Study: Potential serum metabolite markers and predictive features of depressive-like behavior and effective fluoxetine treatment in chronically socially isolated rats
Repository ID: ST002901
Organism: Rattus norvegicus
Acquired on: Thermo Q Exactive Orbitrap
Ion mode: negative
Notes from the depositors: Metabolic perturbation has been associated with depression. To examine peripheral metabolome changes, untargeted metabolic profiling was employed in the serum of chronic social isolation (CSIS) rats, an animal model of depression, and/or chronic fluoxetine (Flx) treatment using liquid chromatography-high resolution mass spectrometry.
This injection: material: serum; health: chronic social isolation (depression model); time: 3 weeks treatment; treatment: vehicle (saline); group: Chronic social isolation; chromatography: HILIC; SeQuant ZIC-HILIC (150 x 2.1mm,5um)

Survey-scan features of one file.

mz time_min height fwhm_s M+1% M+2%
61.9883 0.14 1.6e6 31 - -
89.0250 0.32 7.2e6 38 - -
61.9882 0.61 1.2e6 24 - -
244.9084 0.79 8.6e5 10 - -
246.9054 0.79 8.3e5 10 - -
279.1636 0.84 1.6e8 13 - -
293.1792 0.84 7.1e7 10 15 -
265.1479 0.84 4.7e7 10 - -
321.2104 0.84 2.0e7 13 - -
309.1739 0.84 4.3e6 10 13 -
337.2052 0.84 4.0e6 10 - -
367.2157 0.84 2.0e6 10 - -
381.2314 0.84 1.6e6 10 - -
230.9973 0.90 7.8e7 10 - -
465.3041 0.90 5.2e6 17 - -
397.2264 0.90 3.7e6 17 - -
201.0236 0.95 5.5e7 10 - -
151.0411 0.95 1.1e7 13 - -
325.1843 0.95 8.0e6 13 19 -
311.1688 0.95 5.8e6 10 - -
339.1999 0.95 3.2e6 10 - -
335.2229 0.95 2.1e6 10 - -
217.0181 0.95 2.0e6 10 - -
61.9883 0.95 1.2e6 23 - -
351.2179 0.95 9.3e5 13 21 -
321.2342 0.95 8.1e5 10 - -
261.1132 0.95 6.8e5 10 - -
209.1189 0.95 6.1e5 17 - -
129.0571 1.01 1.5e7 10 - -
181.0880 1.01 6.0e6 17 - -
112.9871 1.01 3.8e6 10 - -
279.1238 1.01 3.4e6 20 - -
453.2864 1.01 2.6e6 17 - -
131.0726 1.01 2.6e6 17 - -
117.0571 1.01 2.6e6 13 - -
297.1530 1.01 1.6e6 10 - -
137.0984 1.01 1.5e6 17 - -
145.0783 1.01 1.2e6 10 - -
159.0673 1.01 1.1e6 20 - -
153.0568 1.01 9.9e5 20 - -
89.0250 1.07 1.2e7 13 - -
197.8087 1.07 1.9e6 10 - -
195.8117 1.07 1.5e6 10 - -
91.0044 1.07 1.0e6 17 - -
132.8692 1.07 1.0e6 13 - -
134.8666 1.07 7.8e5 13 - -
160.8431 1.07 6.2e5 13 - -
291.0664 1.07 5.7e5 13 - -
162.8402 1.07 5.6e5 13 - -
61.9882 1.12 2.3e6 17 - -
149.9956 1.12 1.7e6 14 - -
185.1192 1.18 5.0e6 10 11 -
141.1298 1.18 1.3e6 14 - -
311.2230 1.18 5.4e5 10 - -
157.0881 1.24 6.7e5 11 - -
187.1348 1.24 6.6e5 14 - -
61.9883 1.30 3.1e6 17 - -
181.0880 1.30 1.3e6 11 11 -
159.1037 1.30 9.6e5 14 - -
61.9883 1.35 2.7e6 17 - -
145.0783 1.35 6.7e5 14 - -
201.1140 1.35 6.6e5 10 12 -
129.0572 1.41 5.5e7 10 6 -
117.0572 1.41 1.2e7 10 - -
137.0256 1.41 9.2e6 14 - -
165.0566 1.41 5.5e6 14 9 -
145.0518 1.41 5.5e6 10 - -
131.0726 1.41 3.8e6 14 - -
158.0833 1.41 2.9e6 10 - -
71.0139 1.41 1.4e6 10 - -
104.0446 1.41 1.4e6 10 - -
187.0984 1.41 1.2e6 10 - -
83.0255 1.41 5.7e5 10 - -
161.0466 1.47 1.4e6 16 - -
323.1897 1.47 1.2e6 10 16 -
132.8691 1.47 9.3e5 16 - -
134.8663 1.47 5.4e5 23 - -
230.9972 1.52 2.9e8 10 - -
151.0411 1.52 5.0e7 10 - -
178.0518 1.52 3.7e7 10 10 -
279.1635 1.52 3.1e7 10 - -
265.1478 1.52 1.9e7 10 - -
293.1792 1.52 8.4e6 10 - -
110.9771 1.52 8.8e5 13 - -
159.0673 1.52 6.0e5 13 - -
89.0251 1.58 8.7e8 10 1 1
201.0234 1.58 9.7e7 13 - -
112.9870 1.58 3.9e7 10 - -
90.0284 1.58 2.9e7 10 - -
121.0672 1.58 2.3e6 16 - -
187.0426 1.58 1.9e6 16 - -
325.1844 1.58 1.6e6 13 - -
189.0776 1.58 1.3e6 13 - -
116.9085 1.58 1.1e6 10 - -
497.3113 1.58 9.8e5 13 - -
245.0124 1.58 8.8e5 13 - -
339.1998 1.58 8.1e5 16 - -
79.9566 1.58 7.8e5 10 - -
118.9054 1.58 7.6e5 13 - -
239.9976 1.63 9.8e6 10 - -
